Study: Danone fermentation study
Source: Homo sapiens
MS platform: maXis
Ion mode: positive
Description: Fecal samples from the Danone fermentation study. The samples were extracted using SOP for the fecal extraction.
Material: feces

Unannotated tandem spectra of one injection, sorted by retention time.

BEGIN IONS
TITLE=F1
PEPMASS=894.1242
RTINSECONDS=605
87.0439 13
157.1240 16
175.1361 18
203.1328 14
287.1926 7
438.2778 7
479.9702 7
495.0569 8
548.0207 8
581.4034 9
582.4781 8
611.3461 9
612.3669 8
667.4592 8
723.5560 8
783.8726 19
784.2081 18
835.5773 8
839.0444 7
841.9066 17
874.6284 9
884.2769 12
891.1455 30
891.6618 19
891.7581 10
892.1456 21
892.6129 10
894.1227 100
END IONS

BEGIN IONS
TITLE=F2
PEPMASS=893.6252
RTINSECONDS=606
87.0432 12
101.0729 5
175.1269 7
200.1146 6
415.0030 5
496.3274 7
511.8520 6
554.3380 5
621.4496 5
708.1061 7
723.5578 7
784.9318 5
786.4839 5
828.8631 6
836.9757 6
840.9205 7
841.9264 16
842.5735 6
889.6095 5
889.6679 6
890.0084 5
890.2766 7
890.5995 6
890.6494 10
891.1359 13
891.2760 8
891.6542 19
893.6226 100
END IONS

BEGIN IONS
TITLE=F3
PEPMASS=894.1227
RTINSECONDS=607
87.0427 5
157.1208 9
226.9530 5
273.2149 5
338.1017 4
400.9399 6
611.3892 7
613.3959 4
613.4207 5
615.4064 4
680.4626 4
775.6490 4
784.2841 4
841.6124 5
842.2565 4
844.0219 5
877.2100 4
886.3201 5
890.6768 4
891.0193 8
891.1423 10
891.3543 7
891.6206 9
891.6774 15
891.7395 4
892.1621 7
892.5717 5
894.1271 100
END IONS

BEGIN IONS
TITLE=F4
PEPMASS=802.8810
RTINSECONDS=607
87.0423 30
117.0894 13
203.1269 11
319.2112 12
363.9112 15
371.2400 11
383.2938 10
553.8592 10
669.4852 15
687.1326 13
699.4523 12
737.4911 20
783.5463 60
783.8640 30
784.1987 32
786.3104 10
798.4953 14
799.5237 15
799.6110 16
800.3586 11
800.5630 47
800.6274 23
800.7935 11
800.8712 21
800.9105 27
801.2244 53
802.8804 100
END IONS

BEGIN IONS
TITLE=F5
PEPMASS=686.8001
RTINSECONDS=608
117.0923 14
177.1084 11
186.1257 14
227.8056 9
244.1654 11
248.1568 12
305.1948 16
305.8695 13
337.1078 9
359.2567 11
364.1718 10
403.2456 15
408.2612 10
429.3134 11
505.3427 9
667.4023 11
667.4575 48
667.7938 70
668.1125 12
668.4738 12
679.4581 17
683.4369 12
683.5202 12
684.4926 27
684.7858 10
684.9527 11
685.1395 13
686.8041 100
END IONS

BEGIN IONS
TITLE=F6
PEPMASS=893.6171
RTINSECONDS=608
87.0402 6
117.0910 13
157.1244 4
175.1317 6
226.9703 4
264.1808 6
286.8603 4
287.1814 4
297.1948 4
452.2989 4
539.7869 4
555.3701 5
555.4584 5
611.3920 5
615.3729 6
712.7465 4
802.0426 4
807.5716 6
815.0523 4
841.6057 6
841.8805 5
861.6050 5
889.5906 5
890.2771 6
890.6408 7
891.1411 18
891.6292 18
893.6172 100
END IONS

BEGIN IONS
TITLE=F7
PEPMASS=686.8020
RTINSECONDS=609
99.0783 6
108.0839 8
117.0892 10
157.1033 12
233.1770 10
267.1738 7
306.2067 6
321.2065 5
324.8877 5
389.2502 5
402.2380 5
467.3073 6
505.3274 11
525.3471 7
603.4017 6
667.4545 12
667.7930 22
668.1251 21
683.4468 11
684.4902 16
684.7073 6
684.9886 7
686.8051 100
END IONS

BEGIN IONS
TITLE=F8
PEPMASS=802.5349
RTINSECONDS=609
87.0427 11
101.0720 9
203.1341 5
215.1396 5
233.1753 7
325.2110 6
359.2042 5
423.7689 6
437.3121 5
487.3004 7
519.3469 5
584.4075 5
611.3983 6
621.4232 10
748.8360 5
783.5295 7
784.2173 10
798.5025 6
798.6082 5
798.9031 8
799.2155 6
799.5555 27
799.6174 16
800.0283 6
800.5515 34
800.8780 15
802.5400 100
END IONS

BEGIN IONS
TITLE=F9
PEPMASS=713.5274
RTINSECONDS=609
115.0720 16
123.1134 14
164.9219 12
207.1235 8
213.1075 11
365.1271 11
399.2108 11
401.2317 100
402.2278 17
403.2356 13
409.2734 11
429.2608 16
457.7879 9
583.0488 11
632.4365 11
667.7987 15
686.3678 9
687.0626 11
709.6370 10
709.9858 8
710.2340 16
710.4737 16
710.8071 47
711.1455 47
711.4413 12
711.4848 17
711.5421 22
713.5345 86
END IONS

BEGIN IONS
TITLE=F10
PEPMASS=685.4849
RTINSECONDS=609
81.0287 42
117.0910 79
175.1311 63
266.8490 28
287.1885 32
305.8802 38
336.7382 32
403.2448 87
495.3201 45
496.8322 40
621.4199 34
667.4600 100
667.7891 38
668.4384 30
677.4252 39
679.4542 39
679.5065 30
683.4210 36
683.5223 44
683.9300 28
END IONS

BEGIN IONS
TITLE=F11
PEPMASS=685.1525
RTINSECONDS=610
117.0896 63
149.0469 31
186.1220 42
243.1528 50
267.8461 30
306.2044 44
325.8935 31
331.2261 58
387.2301 34
389.2460 39
429.2895 29
438.2863 37
447.2950 49
619.4122 44
667.4680 37
677.4465 41
680.4522 42
682.5873 31
682.7715 35
683.4286 43
685.1469 100
END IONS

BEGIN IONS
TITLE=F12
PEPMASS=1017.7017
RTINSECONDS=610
87.0399 9
117.0906 5
301.2473 4
417.2429 5
528.0901 5
619.4208 6
795.5589 4
800.0496 4
802.8522 4
854.5583 4
902.1295 5
930.6347 5
933.1358 9
989.6926 15
990.2087 5
990.7325 6
994.7061 5
995.7043 4
998.0461 4
1012.2760 4
1013.7383 8
1014.1336 4
1014.7169 10
1014.7688 8
1015.2245 12
1015.6444 4
1015.7439 10
1017.6976 100
END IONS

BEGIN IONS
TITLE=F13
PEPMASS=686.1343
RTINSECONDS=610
87.0438 10
117.0901 25
157.1041 7
175.1314 9
186.1241 16
267.1674 10
273.1851 7
286.8557 8
302.2086 7
331.2356 9
389.2549 7
403.2455 9
445.2871 7
447.2920 6
496.8371 9
505.3419 8
563.3804 7
621.4105 11
667.4603 6
667.8013 9
677.4645 8
679.4636 10
683.5119 10
683.9453 10
684.4526 13
684.4847 9
684.6210 7
686.1343 100
END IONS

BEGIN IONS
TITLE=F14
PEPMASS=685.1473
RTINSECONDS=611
99.0810 32
117.0900 57
175.1306 71
215.1532 30
233.1732 38
247.8331 57
272.1786 35
302.2303 30
302.7277 36
313.2029 43
325.2271 32
389.2531 86
403.2525 52
447.2965 38
448.2965 33
466.3003 40
554.3687 32
587.7391 33
603.4094 48
622.4235 38
667.7971 34
668.1201 56
669.9684 34
679.4644 47
683.4421 50
683.5378 50
685.1522 100
END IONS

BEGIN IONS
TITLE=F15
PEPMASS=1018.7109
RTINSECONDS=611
87.0460 5
157.1246 3
333.2072 3
447.2976 3
505.3391 3
563.3674 3
677.4688 2
679.3929 3
679.4553 3
740.8428 3
853.5817 6
866.6548 2
915.5443 2
989.6836 7
990.1768 2
990.2348 5
994.6982 3
995.0518 2
995.1842 4
995.6733 3
1000.6736 3
1015.2271 12
1015.7279 12
1016.2211 15
1016.5670 3
1016.6316 4
1016.7128 16
1018.7089 100
END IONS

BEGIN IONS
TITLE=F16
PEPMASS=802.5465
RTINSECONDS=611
87.0425 20
115.0731 10
175.1287 8
203.1272 7
258.1657 15
417.2336 9
447.2948 6
487.3300 6
545.3657 6
553.3673 7
554.3723 6
684.4641 7
783.5478 11
783.8758 9
784.5413 9
787.1904 9
788.5641 9
795.5435 10
798.5571 6
799.5278 9
799.6093 11
799.6414 13
800.0321 7
800.4872 9
800.5583 37
800.8888 25
802.5410 100
END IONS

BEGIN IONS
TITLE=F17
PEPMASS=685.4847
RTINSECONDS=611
87.0420 38
99.0799 91
117.0889 100
157.1053 35
175.1324 60
233.1777 44
247.8293 39
267.1806 44
302.2100 39
305.8657 36
306.2052 43
325.2225 44
375.2509 34
389.2473 35
403.2424 42
447.3110 43
619.4028 35
621.4109 51
641.4363 35
679.4534 48
680.4597 54
683.5184 53
END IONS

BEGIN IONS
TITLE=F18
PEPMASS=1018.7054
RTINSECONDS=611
99.0791 3
117.0949 2
275.1976 2
313.1996 2
371.2455 2
447.2946 2
475.2921 2
503.3215 2
679.4659 2
785.2130 2
793.4930 2
796.5547 3
854.5988 2
911.6270 2
989.6884 4
990.6693 2
994.6718 2
995.1826 3
1009.2277 2
1015.2061 3
1015.2480 4
1015.7130 9
1016.2421 12
1016.3538 2
1016.6551 3
1016.7441 12
1017.0316 3
1018.7089 100
END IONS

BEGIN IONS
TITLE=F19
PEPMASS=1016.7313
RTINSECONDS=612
87.0434 23
115.0742 16
117.0869 14
118.0968 12
157.1149 12
200.1180 12
233.1442 13
387.2400 22
621.4136 17
622.4177 14
679.4607 26
737.5078 28
795.5422 30
851.5635 14
854.5915 17
896.1943 14
931.1302 14
933.5452 13
939.6264 15
990.1963 14
990.6837 18
994.6805 26
995.1882 15
1014.0840 12
1014.6808 17
1014.7451 26
1015.2026 21
1016.7303 100
END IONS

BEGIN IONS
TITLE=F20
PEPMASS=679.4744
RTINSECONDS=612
175.1369 4
233.1787 3
337.1042 36
338.1033 5
365.1354 100
366.1385 24
631.4180 3
676.7899 10
677.1216 7
677.4056 15
677.4549 9
679.4691 4
END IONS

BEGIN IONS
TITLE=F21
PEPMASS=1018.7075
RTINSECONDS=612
87.0431 4
99.0796 2
117.0888 2
200.1189 2
273.1897 1
291.2181 2
389.2418 2
505.3224 2
649.4145 2
679.4699 2
680.4601 1
737.4917 2
793.5502 2
853.5674 2
911.6229 1
912.6585 1
990.1616 2
994.6732 3
995.1842 5
1014.6920 2
1014.7516 4
1015.2056 14
1015.7256 9
1016.2270 17
1016.7303 21
1016.8389 2
1017.1620 4
1018.7073 100
END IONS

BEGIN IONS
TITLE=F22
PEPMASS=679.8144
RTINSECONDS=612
81.0301 4
117.0901 12
175.1315 4
247.8343 4
337.1044 35
338.1071 10
365.1352 100
366.1375 23
438.7878 3
631.3973 3
663.4657 3
676.4432 3
676.7944 12
677.1223 14
677.4088 15
677.4565 14
677.7888 5
END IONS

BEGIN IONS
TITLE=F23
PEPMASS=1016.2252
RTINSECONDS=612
101.0727 12
101.0939 16
117.0907 30
157.1019 11
175.1332 15
200.1230 15
331.2201 10
369.2493 9
371.2412 12
487.3124 9
505.3185 13
621.4080 12
622.4235 13
735.4805 14
795.5549 12
796.5428 13
853.5839 23
911.6463 13
912.6260 14
940.4035 9
967.6618 15
969.6653 13
994.6721 16
995.1737 19
1011.6722 15
1012.2906 9
1013.7347 18
1016.2274 100
END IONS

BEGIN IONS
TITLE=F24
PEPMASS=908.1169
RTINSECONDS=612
226.9483 4
273.1949 5
317.2202 5
337.1016 7
429.3006 4
467.2983 5
496.8343 4
527.4111 5
581.4077 6
738.5716 4
741.0748 5
782.4492 6
818.5149 5
845.5987 5
863.5612 7
884.6232 5
885.1121 6
885.6137 6
885.6448 7
887.0967 7
903.6224 12
904.1511 4
904.5552 4
904.6509 9
905.1477 19
905.6484 19
906.1487 16
908.1189 100
END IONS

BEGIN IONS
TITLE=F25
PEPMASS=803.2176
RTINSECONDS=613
87.0424 16
101.0705 6
101.0941 5
186.1215 10
200.1237 9
255.1576 6
286.8589 5
467.3036 6
497.3264 5
515.3625 8
736.4901 5
772.2154 6
783.5441 10
783.8821 10
787.5204 6
794.9306 5
799.5201 7
799.5898 6
799.6393 10
800.5520 36
800.6072 9
800.8850 33
801.2246 27
801.5765 28
801.6802 7
803.2147 100
END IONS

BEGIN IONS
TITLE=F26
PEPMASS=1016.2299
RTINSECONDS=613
87.0443 17
117.0894 12
175.1298 7
215.1647 6
337.1054 6
389.2490 7
445.2819 7
447.2852 6
506.3380 5
591.3749 9
621.4213 15
622.4335 7
677.4515 5
679.4586 14
680.4694 7
737.5152 6
793.5174 6
795.5465 6
796.5644 7
853.5776 10
854.5916 6
994.6905 7
995.1875 8
1012.7092 8
1013.2487 14
1013.7346 13
1014.2643 16
1016.2278 100
END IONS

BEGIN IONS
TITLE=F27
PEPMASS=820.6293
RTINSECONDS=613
99.0768 5
115.0654 5
157.1191 6
186.1338 6
223.0954 6
317.1888 5
451.8091 8
454.3043 8
454.3329 5
485.0460 7
493.3428 5
510.3500 5
751.6124 7
771.5781 6
778.6810 5
786.5272 9
787.5217 5
816.5502 5
816.6090 7
817.0673 15
817.5704 8
817.6327 6
818.2283 6
818.4706 5
818.5686 7
818.6299 12
818.7441 5
820.6307 100
END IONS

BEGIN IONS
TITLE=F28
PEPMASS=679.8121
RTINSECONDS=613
81.0301 3
99.0805 3
117.0897 4
175.1345 5
247.8324 4
255.1579 4
337.1041 50
338.1098 11
365.1363 100
366.1380 22
367.1476 3
438.2913 4
447.2925 5
676.7874 7
677.1150 15
677.4127 17
677.4520 16
677.7851 4
END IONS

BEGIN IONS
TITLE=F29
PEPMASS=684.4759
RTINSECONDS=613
81.0291 49
87.0435 49
99.0798 54
101.0962 42
117.0897 100
157.1237 47
175.1324 30
186.1252 30
215.1449 44
233.1780 34
244.1640 40
247.8252 42
267.1779 73
305.8689 39
325.2210 41
365.1368 47
366.1396 44
389.2501 45
447.2879 33
505.3340 44
563.3804 36
583.3892 30
621.4238 35
677.4555 35
679.4682 54
679.8069 40
682.5631 29
684.4805 41
END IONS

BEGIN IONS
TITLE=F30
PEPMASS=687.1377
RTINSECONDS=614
81.0300 2
87.0425 3
99.0794 3
117.0900 4
157.1196 2
175.1339 5
186.1254 3
215.1463 2
233.1703 2
244.1642 2
247.8279 3
248.1635 2
267.1761 3
273.1865 3
325.2191 2
344.9004 3
389.2491 3
438.2862 3
447.2955 2
467.8068 2
563.3757 2
621.4200 2
679.4715 4
684.4808 3
684.8094 4
685.1505 7
685.4408 16
687.1379 100
END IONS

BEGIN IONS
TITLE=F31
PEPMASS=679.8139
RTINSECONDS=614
81.0292 5
87.0430 4
117.0919 5
157.1180 3
175.1354 4
186.1214 3
215.1454 5
247.8342 4
302.2138 4
337.1061 42
338.1109 11
365.1369 100
366.1370 27
367.1372 5
389.2547 4
409.2671 3
438.2850 4
447.2918 5
525.3515 5
663.4499 4
676.4717 3
676.7927 8
677.1287 13
677.4106 21
END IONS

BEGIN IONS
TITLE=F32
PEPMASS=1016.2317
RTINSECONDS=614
81.0309 10
87.0425 49
99.0806 8
101.0934 8
115.0783 10
117.0888 9
157.1240 11
203.1280 9
215.1416 8
233.1661 9
329.2816 8
505.3378 11
621.4137 8
679.4702 12
795.5458 18
796.5497 12
853.5695 17
854.5833 8
931.1264 11
969.6800 18
995.1782 18
995.6952 18
1012.7414 11
1013.2466 8
1013.7240 10
1013.7786 8
1014.2521 14
1016.2263 100
END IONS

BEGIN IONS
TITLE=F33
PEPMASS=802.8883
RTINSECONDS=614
81.0278 6
87.0447 15
100.0842 5
117.0909 11
258.1601 8
262.2520 12
305.8732 5
325.2260 6
445.2788 5
471.5047 5
503.3244 5
515.3748 6
729.5356 6
737.4915 7
783.5428 8
783.8654 5
784.2172 6
793.3028 5
795.5735 7
798.8763 5
799.1870 5
799.2275 5
799.6086 12
799.9146 5
800.5565 23
800.8926 22
801.2277 39
802.8824 100
END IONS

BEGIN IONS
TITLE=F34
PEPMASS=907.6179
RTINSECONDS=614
87.0417 4
157.1205 6
403.2449 5
485.3379 4
495.3023 5
563.3701 5
762.5227 4
787.0448 4
802.5344 5
857.3381 4
873.0814 5
873.6072 4
885.1161 5
885.6456 4
902.6357 6
903.1368 13
903.1966 4
903.6331 13
903.6849 6
904.1396 5
904.6309 11
905.1431 11
905.6470 13
905.6804 13
905.8160 4
905.8851 4
906.0612 4
907.6204 100
END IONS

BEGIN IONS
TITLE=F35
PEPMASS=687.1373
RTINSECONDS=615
81.0287 4
87.0436 2
99.0784 3
117.0900 5
175.1320 3
186.1252 3
215.1478 2
233.1732 3
244.1665 2
247.8294 3
305.8739 2
313.1970 2
363.9173 2
380.2447 2
389.2500 2
409.2657 2
438.2889 2
447.2931 3
467.3183 2
505.3373 2
621.4068 2
679.4651 3
680.4724 2
684.4567 3
684.7970 4
685.1503 6
685.4372 13
687.1375 100
END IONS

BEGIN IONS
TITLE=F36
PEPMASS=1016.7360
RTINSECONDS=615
81.0302 11
87.0415 39
99.0788 18
175.1325 13
331.2081 9
389.2481 14
447.2909 23
545.3603 14
563.3743 21
621.4265 15
622.4289 10
679.4626 23
680.4582 14
737.4971 31
793.5362 9
795.5521 15
853.5923 18
854.5884 11
994.6899 25
995.1975 12
1012.6857 13
1012.7281 14
1013.7211 11
1013.7843 11
1014.2720 10
1014.7425 13
1015.2024 71
1016.7349 100
END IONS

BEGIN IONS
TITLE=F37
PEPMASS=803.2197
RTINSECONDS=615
87.0421 19
117.0871 7
175.1302 6
186.1244 5
200.1196 7
203.1311 7
233.1731 9
287.1799 6
359.1948 5
447.2889 6
505.3326 5
506.3334 5
591.3656 5
754.1876 5
777.5258 5
784.1482 6
799.6049 18
800.0415 5
800.2424 7
800.5612 26
800.6649 6
800.8868 38
801.2260 38
801.4981 5
801.5642 28
803.2183 100
END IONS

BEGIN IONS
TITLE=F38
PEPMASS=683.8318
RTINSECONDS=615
81.0292 44
87.0447 34
99.0786 62
117.0891 69
157.1207 50
175.1325 50
186.1240 40
233.1737 51
247.8273 32
267.1769 50
273.1843 32
305.8664 51
306.2095 34
325.2223 57
331.2156 32
337.1054 44
338.1067 33
363.9190 41
365.1352 100
366.1406 78
389.2501 42
447.2966 59
467.3097 50
496.3305 40
505.3331 53
563.3723 65
679.4617 60
680.4721 43
END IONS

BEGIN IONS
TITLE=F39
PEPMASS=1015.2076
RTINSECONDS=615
81.0302 21
87.0436 67
101.0943 16
117.0904 35
389.2551 22
399.2304 17
447.2970 18
487.3529 15
504.3190 15
561.3552 15
563.3688 35
621.4279 36
680.4555 21
737.5009 56
738.5128 29
795.5503 39
796.5447 24
853.5867 31
912.6349 18
970.6812 24
994.6803 34
995.1899 32
995.6802 29
996.1921 16
1011.7047 16
1012.7394 15
1013.2364 35
1015.2075 100
END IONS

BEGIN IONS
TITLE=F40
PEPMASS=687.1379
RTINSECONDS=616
87.0417 2
99.0792 3
117.0902 4
175.1336 3
186.1227 3
215.1422 3
233.1740 2
244.1658 3
247.8288 4
267.1783 3
273.1887 2
305.8732 3
325.2167 2
363.9179 2
389.2560 2
438.2878 3
447.2937 2
467.3102 3
496.3289 2
505.3360 2
563.3796 3
621.4204 2
679.4652 4
684.4701 2
684.8087 4
685.1509 7
685.4365 39
687.1396 100
END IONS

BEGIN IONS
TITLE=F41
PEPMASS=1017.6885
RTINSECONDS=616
87.0425 13
99.0762 4
117.0888 5
203.1291 5
233.1753 4
389.2561 5
447.2863 3
505.3308 5
561.3583 4
563.3759 8
621.4170 3
679.4597 5
680.4709 3
737.5017 6
795.5586 9
853.5721 3
855.6085 3
911.6318 4
912.6304 3
969.6783 4
970.6672 3
994.6819 12
995.1816 6
995.6915 3
1014.2516 4
1015.2079 20
1015.7219 18
1017.6884 100
END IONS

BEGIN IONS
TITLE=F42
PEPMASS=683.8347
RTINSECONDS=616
81.0293 44
87.0426 63
99.0777 36
101.0958 44
117.0894 96
157.1211 33
175.1348 59
215.1446 41
273.1878 46
302.2067 35
338.1057 34
365.1331 54
366.1417 57
389.2489 66
438.2876 42
439.2020 61
447.2893 51
495.2642 65
496.2683 36
496.3311 41
505.3398 44
551.3326 33
563.3713 39
607.3893 59
621.4202 41
663.4592 66
664.4575 45
679.4674 100
END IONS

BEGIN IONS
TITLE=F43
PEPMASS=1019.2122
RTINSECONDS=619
87.0434 1
99.0783 1
117.0883 1
313.2007 1
447.2902 2
505.3372 1
563.3748 2
621.4205 2
679.4642 3
680.4567 1
737.5010 3
795.5453 4
796.5419 1
853.5873 2
911.6218 1
912.6275 1
969.6811 1
994.6760 2
995.1796 1
1015.2092 4
1015.7139 4
1016.1112 1
1016.2341 12
1016.6372 1
1016.7366 14
1017.2341 6
1017.6871 20
1019.2120 100
END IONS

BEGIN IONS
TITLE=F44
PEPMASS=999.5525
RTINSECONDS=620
337.1042 100
338.1078 20
685.4386 16
686.4371 7
END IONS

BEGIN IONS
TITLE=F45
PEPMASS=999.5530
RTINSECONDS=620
337.1038 100
338.1052 16
685.4358 13
686.4355 7
END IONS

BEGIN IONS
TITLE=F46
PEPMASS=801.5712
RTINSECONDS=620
87.0430 26
99.0778 28
101.0949 15
143.0795 19
175.1330 21
248.1627 17
262.2485 45
325.2240 23
363.9178 16
438.2855 30
496.3346 26
525.8475 22
612.4160 16
679.4566 29
687.1462 26
738.5087 19
795.5409 20
795.8872 18
797.5458 16
798.5706 22
798.9018 35
799.2523 26
799.5597 42
799.6523 21
801.5635 100
END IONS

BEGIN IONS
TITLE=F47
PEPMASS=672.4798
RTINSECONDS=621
87.0434 17
99.0778 34
101.0950 22
108.0851 38
117.0889 45
146.1118 10
175.1269 21
186.1229 14
195.8064 12
204.1493 10
215.1552 16
234.1813 14
298.8700 11
327.2131 11
357.2576 12
361.2302 21
447.2945 14
621.4169 18
647.4460 15
656.2260 12
669.4349 55
669.5264 23
669.9294 56
670.0051 17
670.4478 100
670.5545 15
670.9069 13
670.9518 35
END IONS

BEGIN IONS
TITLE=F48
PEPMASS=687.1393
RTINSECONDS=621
117.0906 3
247.8305 3
447.2925 2
467.3099 3
679.4683 3
685.1498 7
685.4365 78
687.1384 100
END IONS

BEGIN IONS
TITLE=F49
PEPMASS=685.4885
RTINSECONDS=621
81.0291 34
87.0410 38
99.0793 58
117.0901 56
157.1217 35
175.1326 50
186.1222 53
215.1447 46
233.1731 39
244.1655 38
247.8267 44
267.1766 41
286.8558 35
305.8702 44
331.2096 38
371.2442 36
389.2488 42
409.2672 56
438.2923 52
447.2905 61
467.3091 39
496.3310 36
505.3405 41
525.8497 33
563.3748 64
621.4225 67
622.4221 33
679.4617 100
END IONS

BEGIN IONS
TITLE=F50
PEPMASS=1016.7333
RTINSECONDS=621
87.0432 10
99.0798 13
101.0941 8
117.0909 10
157.1205 10
175.1346 10
233.1762 13
389.2542 9
447.2985 15
505.3354 21
506.3352 12
563.3760 21
621.4152 25
679.4595 37
680.4640 8
737.5031 27
738.5051 10
795.5421 13
796.5494 11
853.5976 22
911.6303 15
912.6201 11
969.6812 10
995.1714 7
995.7161 7
1012.7394 8
1015.2080 31
1016.7327 100
END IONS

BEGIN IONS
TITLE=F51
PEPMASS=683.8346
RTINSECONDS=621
87.0430 47
99.0794 42
117.0908 92
175.1321 44
186.1232 54
215.1467 44
244.1651 38
305.8716 43
325.2171 72
366.1373 43
389.2520 60
409.2681 39
438.2864 55
438.7888 48
439.2000 45
447.2918 77
467.3051 44
495.2629 54
496.3274 51
505.3368 49
525.3517 37
551.3282 37
563.3780 39
607.3894 54
621.4229 100
663.4531 56
664.4587 55
679.4615 99
END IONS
